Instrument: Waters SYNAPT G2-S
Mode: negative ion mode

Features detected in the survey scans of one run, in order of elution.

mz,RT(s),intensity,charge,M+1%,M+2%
529.065,597,1.1e3,-,-,-
289.144,597,5.3e2,-,-,-
299.258,597,5.2e2,-,-,-
383.152,597,4.0e2,-,-,-
339.198,597,2.9e2,-,-,-
345.168,597,2.7e2,-,-,-
379.179,599,1.4e3,-,-,-
112.985,599,3.1e2,-,-,-
452.200,601,4.5e2,1,37,-
141.938,603,2.9e2,-,-,-
451.199,606,1.7e3,1,21,-
473.182,607,4.2e2,-,-,-
369.172,608,2.6e3,1,29,-
541.029,608,3.4e2,-,-,-
437.219,608,3.1e2,-,-,-
407.169,609,2.8e2,-,-,-
130.040,610,3.7e2,-,-,-
333.006,610,3.0e2,-,-,-
218.984,610,2.5e2,-,-,-
134.894,611,1.6e3,-,-,-
369.143,611,7.7e2,-,-,-
125.928,611,3.8e2,-,-,-
180.955,611,3.4e2,-,-,-
140.939,612,1.8e3,1,18,-
216.853,612,7.3e2,-,-,-
100.933,612,6.7e2,-,-,-
279.122,612,3.5e2,-,-,-
401.081,612,2.7e2,-,-,-
116.928,613,2.5e3,-,-,-
136.891,613,5.5e2,-,-,-
557.003,613,3.6e2,-,-,-
285.115,613,3.0e2,-,-,-
201.858,613,2.7e2,-,-,-
341.141,613,2.6e2,-,-,-
238.835,615,3.7e2,-,-,-
199.850,615,3.1e2,-,-,-
222.840,615,2.6e2,-,-,-
347.185,617,4.1e2,-,-,-
217.852,617,2.5e2,-,-,-
669.456,618,4.9e2,-,-,-
435.205,618,3.0e2,-,-,-
200.858,619,8.1e2,-,-,-
263.058,619,7.3e2,1,23,-
191.949,619,5.8e2,-,-,-
232.975,620,3.9e2,-,-,-
182.949,621,3.9e3,-,-,-
205.965,621,1.1e3,-,-,-
141.923,621,3.1e2,-,-,-
206.965,623,2.9e2,-,-,-
218.986,624,2.5e2,-,-,-
183.950,625,7.7e2,-,-,-
197.949,625,3.1e2,-,-,-
547.016,625,2.7e2,-,-,-
529.058,626,3.5e2,-,-,-
349.001,626,3.2e2,-,-,-
144.922,628,4.5e2,-,-,-
435.200,629,3.2e2,-,-,-
135.970,630,3.3e2,-,-,-
467.281,631,3.6e2,-,-,-
147.067,631,2.7e2,-,-,-
251.130,632,3.6e2,-,-,-
369.299,632,3.2e2,-,-,-
168.002,632,2.8e2,-,-,-
124.944,633,2.8e2,-,-,-
551.047,634,4.3e2,-,-,-
381.195,635,1.0e3,-,-,-
409.309,635,6.9e2,-,-,-
351.250,635,4.6e2,-,-,-
283.109,635,4.1e2,-,-,-
283.263,636,3.3e3,1,26,-
153.018,636,4.4e2,-,-,-
409.204,636,4.4e2,-,-,-
168.988,636,2.8e2,-,-,-
776.564,637,2.7e2,-,-,-
369.147,641,3.9e2,-,-,-
216.854,641,3.3e2,-,-,-
437.220,642,4.1e2,1,43,-
862.594,643,3.6e2,1,47,-
541.027,643,2.7e2,-,-,-
836.580,644,1.7e3,1,54,-
325.184,644,3.8e2,-,-,-
776.556,645,5.4e2,-,-,-
109.933,646,3.7e2,-,-,-
383.315,647,3.6e2,-,-,-
157.051,647,2.7e2,-,-,-
353.142,650,2.5e2,-,-,-
777.563,651,3.3e2,1,28,-
422.981,651,2.7e2,-,-,-
309.101,653,7.0e2,1,27,-
776.562,654,4.4e2,-,-,-
268.145,654,4.1e2,-,-,-
350.124,654,3.6e2,-,-,-
405.065,654,3.6e2,-,-,-
333.135,655,1.6e3,1,17,-
371.161,655,7.1e2,-,-,-
305.968,655,2.7e2,-,-,-
371.159,656,5.5e2,-,-,-
387.137,656,3.8e2,-,-,-
349.110,656,3.4e2,-,-,-
283.985,656,3.0e2,-,-,-
365.075,656,2.9e2,-,-,-
323.104,656,2.7e2,-,-,-
331.191,657,2.1e3,1,26,-
283.137,661,5.8e2,-,-,-
307.158,665,3.4e2,-,-,-
838.585,665,2.6e2,-,-,-
145.051,667,2.8e2,-,-,-
525.032,668,4.8e2,-,-,-
130.040,668,4.6e2,-,-,-
377.159,673,8.2e2,-,-,-
200.985,673,3.0e2,-,-,-
187.096,675,3.1e2,-,-,-
279.162,676,3.4e3,1,19,-
397.329,679,5.5e2,-,-,-
125.928,681,3.0e2,-,-,-
280.974,683,3.3e2,-,-,-
183.012,684,3.5e2,-,-,-
183.951,686,3.5e2,-,-,-
411.218,687,5.0e2,-,-,-
529.065,689,6.7e2,-,-,-
309.153,689,4.1e2,-,-,-
294.183,690,4.0e2,-,-,-
205.014,690,2.6e2,-,-,-
365.139,691,3.8e2,-,-,-
147.067,691,3.5e2,-,-,-
145.051,691,2.6e2,-,-,-
321.044,692,4.6e2,-,-,-
397.226,695,4.3e3,1,15,3
323.189,696,1.2e3,-,-,-
157.051,696,3.5e2,-,-,-
134.035,696,3.0e2,-,-,-
489.213,697,4.9e2,-,-,-
218.984,697,2.5e2,-,-,-
321.173,698,1.9e3,1,17,-
361.166,699,9.1e2,1,24,-
836.581,699,4.3e2,-,-,-
353.142,699,3.4e2,-,-,-
411.348,699,3.1e2,-,-,-
399.192,700,4.6e2,-,-,-
378.157,700,3.1e2,-,-,-
438.956,701,4.0e2,-,-,-
441.252,702,2.0e3,1,20,-
485.277,706,8.2e2,1,33,-
204.030,708,4.6e2,-,-,-
529.303,708,4.4e2,1,45,-
337.035,708,2.7e2,-,-,-
573.329,708,2.6e2,-,-,-
367.216,711,7.8e2,1,24,-
313.174,711,4.7e2,-,-,-
218.986,711,2.7e2,-,-,-
529.308,712,4.3e2,-,-,-
200.989,712,4.0e2,-,-,-
283.987,713,2.6e2,-,-,-
379.155,716,1.1e3,-,-,-
529.067,716,7.1e2,1,27,-
183.012,717,3.8e2,-,-,-
417.183,718,3.9e2,-,-,-
131.037,718,3.4e2,-,-,-
145.051,721,3.7e2,-,-,-
158.047,721,2.6e2,-,-,-
189.039,723,6.6e2,1,18,-
308.198,723,3.7e2,-,-,-
411.244,724,3.6e2,-,-,-
200.996,724,2.5e2,-,-,-
125.928,725,2.8e2,-,-,-
258.991,726,7.9e2,-,-,-
321.045,726,5.9e2,-,-,-
121.029,726,2.8e2,-,-,-
228.979,726,2.6e2,-,-,-
307.194,728,1.2e3,-,-,-
187.097,728,3.2e2,-,-,-
465.303,728,3.0e2,-,-,-
289.973,728,2.9e2,-,-,-
525.032,730,3.5e2,-,-,-
168.001,731,2.5e2,-,-,-
200.985,732,3.4e2,-,-,-
280.973,734,2.8e2,-,-,-
131.035,736,5.3e2,-,-,-
183.949,736,3.0e2,-,-,-
381.231,738,2.7e3,1,22,8
155.036,740,3.6e2,-,-,-
283.986,741,2.7e2,-,-,-
112.985,742,3.8e2,-,-,-
189.039,744,7.5e2,-,-,-
425.362,744,6.3e2,-,-,-
393.175,747,3.3e2,-,-,-
327.191,748,4.1e2,-,-,-
322.046,748,3.6e2,-,-,-
172.062,748,3.4e2,-,-,-
134.895,748,2.6e2,-,-,-
351.220,749,4.9e2,-,-,-
337.038,749,3.3e2,-,-,-
283.984,749,3.1e2,-,-,-
530.067,750,2.8e2,-,-,-
425.256,753,1.4e3,-,-,-
322.212,754,3.4e2,-,-,-
328.183,754,2.7e2,-,-,-
147.067,755,4.2e2,-,-,-
393.171,756,6.7e2,1,30,-
135.971,756,3.3e2,-,-,-
205.013,756,3.2e2,-,-,-
321.210,757,2.0e3,-,-,-
327.181,757,8.2e2,-,-,-
200.997,758,4.6e2,-,-,-
120.056,758,3.1e2,-,-,-
168.002,762,3.6e2,-,-,-
551.048,767,5.2e2,-,-,-
470.288,767,3.0e2,-,-,-
440.959,767,2.6e2,-,-,-
469.285,768,5.2e2,-,-,-
131.036,768,4.3e2,-,-,-
349.204,769,4.1e2,-,-,-
439.379,771,3.1e2,-,-,-
395.247,772,2.9e2,-,-,-
187.099,772,2.6e2,-,-,-
513.310,773,3.1e2,-,-,-
125.929,773,2.9e2,-,-,-
362.238,774,3.1e2,-,-,-
340.205,774,2.7e2,-,-,-
424.977,777,2.5e2,-,-,-
130.040,783,6.6e2,-,-,-
365.236,783,4.5e2,1,36,-
145.051,783,3.6e2,-,-,-
362.235,783,3.1e2,-,-,-
116.025,783,3.0e2,-,-,-
147.067,785,5.4e2,-,-,-
109.933,785,3.7e2,-,-,-
151.012,785,3.4e2,-,-,-
397.226,785,3.3e2,-,-,-
133.051,787,2.7e2,-,-,-
172.062,787,2.7e2,-,-,-
158.046,789,3.6e2,-,-,-
106.041,790,4.7e2,-,-,-
157.051,791,3.8e2,-,-,-
407.186,793,2.8e2,-,-,-
321.210,794,3.6e2,-,-,-
341.196,794,3.2e2,-,-,-
168.002,796,3.2e2,-,-,-
191.950,796,2.8e2,-,-,-
266.151,797,4.1e2,-,-,-
438.978,799,4.9e3,-,-,-
173.997,799,4.5e3,-,-,-
213.975,799,3.8e3,-,-,-
215.991,799,3.2e3,-,-,-
349.003,799,2.7e3,-,-,-
165.999,799,2.3e3,-,-,-
268.037,799,2.2e3,-,-,-
470.947,799,1.9e3,-,-,-
333.006,799,1.6e3,-,-,-
224.002,799,1.4e3,-,-,-
450.940,799,9.3e2,-,-,-
367.012,799,8.7e2,-,-,-
289.973,799,8.7e2,-,-,-
176.012,799,8.5e2,-,-,-
456.946,799,7.6e2,-,-,-
116.928,799,7.4e2,-,-,-
466.915,799,6.5e2,-,-,-
144.044,799,5.1e2,-,-,-
135.970,799,4.8e2,-,-,-
305.947,799,3.3e2,-,-,-
149.993,799,3.3e2,-,-,-
279.163,799,3.3e2,-,-,-
529.065,800,4.0e3,1,15,-
204.981,800,4.0e3,-,-,-
258.991,800,2.4e3,1,16,-
306.919,800,2.1e3,-,-,-
283.986,800,1.9e3,-,-,-
204.030,800,1.3e3,-,-,-
525.034,800,1.1e3,-,-,-
322.893,800,1.1e3,-,-,-
160.039,800,9.3e2,-,-,-
188.985,800,8.8e2,-,-,-
452.932,800,7.4e2,-,-,-
551.047,800,7.1e2,-,-,-
280.973,800,6.3e2,-,-,-
321.940,800,6.0e2,-,-,-
168.988,800,4.5e2,-,-,-
228.979,800,4.4e2,-,-,-
541.030,800,4.2e2,-,-,-
567.022,800,3.9e2,-,-,-
468.930,800,3.0e2,-,-,-
218.986,800,2.7e2,-,-,-
106.041,801,4.4e2,-,-,-
194.974,801,3.6e2,-,-,-
301.157,802,4.4e2,-,-,-
452.844,803,1.1e3,-,-,-
190.927,803,4.8e2,-,-,-
1088.497,803,2.7e2,-,-,-
130.966,804,2.9e3,-,-,-
212.982,804,4.3e2,-,-,-
310.869,804,2.8e2,-,-,-
500.225,805,1.2e3,1,22,-
501.224,805,3.0e2,-,-,-
955.451,806,1.5e3,1,55,15
1087.495,806,4.5e2,-,-,-
566.242,806,4.2e2,2,102,-
566.249,807,5.8e2,2,75,-
529.064,809,2.2e3,1,27,-
224.002,809,3.6e2,-,-,-
551.047,809,3.6e2,-,-,-
258.990,811,3.8e2,-,-,-
248.899,811,3.3e2,-,-,-
200.985,811,3.1e2,-,-,-
321.043,812,1.5e3,1,17,-
422.982,812,6.6e2,-,-,-
294.885,812,3.7e2,-,-,-
199.996,813,3.3e3,2,15,-
164.927,813,4.8e2,-,-,-
401.000,813,3.8e2,-,-,-
320.034,813,3.1e2,-,-,-
218.996,813,2.7e2,-,-,-
199.006,813,2.5e2,-,-,-
162.838,814,7.6e2,-,-,-
160.841,814,7.5e2,-,-,-
208.897,814,3.3e2,-,-,-
310.857,814,2.9e2,-,-,-
170.883,814,2.6e2,-,-,-
182.920,815,4.6e2,-,-,-
283.987,815,3.7e2,-,-,-
210.894,815,3.5e2,-,-,-
296.615,815,3.2e2,-,-,-
186.855,815,3.2e2,-,-,-
180.923,816,6.4e2,-,-,-
148.900,816,3.3e2,-,-,-
411.977,817,1.1e3,1,20,-
294.829,817,3.0e2,-,-,-
276.896,818,4.5e2,-,-,-
320.885,819,1.1e3,1,11,-
228.978,819,9.0e2,-,-,-
102.948,820,8.8e2,-,-,-
166.909,820,2.9e2,-,-,-
476.775,820,2.6e2,-,-,-
336.858,821,9.5e2,-,-,-
150.915,821,5.5e2,-,-,-
262.857,821,4.2e2,-,-,-
466.817,821,2.8e2,-,-,-
146.938,823,1.3e3,-,-,-
194.904,823,7.6e2,-,-,-
218.868,823,3.0e2,-,-,-
278.851,823,2.7e2,-,-,-
326.842,824,6.5e2,-,-,-
240.910,824,3.5e2,-,-,-
304.910,824,3.3e2,-,-,-
228.954,824,3.1e2,-,-,-
296.844,824,2.6e2,-,-,-
190.927,825,1.9e3,-,-,-
230.976,825,4.7e2,-,-,-
282.852,825,3.0e2,-,-,-
342.814,826,1.4e3,1,10,-
154.892,826,3.9e2,-,-,-
263.865,826,2.9e2,-,-,-
307.854,827,4.5e2,-,-,-
150.899,827,2.9e2,-,-,-
346.789,827,2.8e2,-,-,-
298.824,828,5.6e2,-,-,-
150.915,828,4.2e2,-,-,-
631.183,828,2.6e2,-,-,-
562.687,828,2.6e2,-,-,-
152.894,829,3.3e3,-,-,-
196.884,829,1.7e3,-,-,-
145.930,829,5.5e2,-,-,-
264.871,829,3.6e2,-,-,-
348.770,830,6.3e2,-,-,-
234.911,831,3.5e2,-,-,-
416.760,832,5.0e2,-,-,-
400.788,832,3.1e2,-,-,-
168.889,833,1.7e3,-,-,-
248.897,833,3.5e2,-,-,-
268.832,835,2.7e2,-,-,-
332.798,836,4.8e2,-,-,-
400.733,836,4.4e2,-,-,-
278.880,836,4.1e2,-,-,-
151.886,836,2.9e2,-,-,-
402.734,836,2.6e2,-,-,-
286.802,837,2.8e2,-,-,-
248.846,838,2.0e3,-,-,-
250.844,838,4.4e2,-,-,-
272.827,839,4.7e2,-,-,-
197.892,839,3.9e2,-,-,-
338.816,839,3.1e2,-,-,-
390.776,840,3.6e2,-,-,-
270.828,841,1.9e3,-,-,-
365.807,841,3.0e2,-,-,-
287.831,842,4.4e2,-,-,-
170.889,842,3.1e2,-,-,-
384.761,843,3.4e2,-,-,-
488.749,843,2.5e2,-,-,-
249.834,844,3.8e2,-,-,-
136.922,844,2.8e2,-,-,-
250.838,844,2.5e2,-,-,-
389.769,848,5.6e2,-,-,-
346.813,849,1.5e3,-,-,-
370.793,849,3.6e2,-,-,-
332.837,849,2.7e2,-,-,-
368.794,850,9.3e2,-,-,-
348.812,854,5.6e2,-,-,-
287.830,854,4.7e2,-,-,-
152.917,854,4.3e2,-,-,-
358.841,858,2.6e2,-,-,-
336.858,859,7.0e2,-,-,-
332.797,859,3.9e2,-,-,-
345.806,862,9.8e2,-,-,-
332.837,862,4.7e2,-,-,-
466.761,862,4.5e2,-,-,-
488.748,864,3.3e2,-,-,-
503.702,864,2.6e2,-,-,-
272.827,870,3.6e2,-,-,-
243.845,873,2.7e2,-,-,-
472.777,874,3.1e2,-,-,-
374.806,877,2.9e2,-,-,-
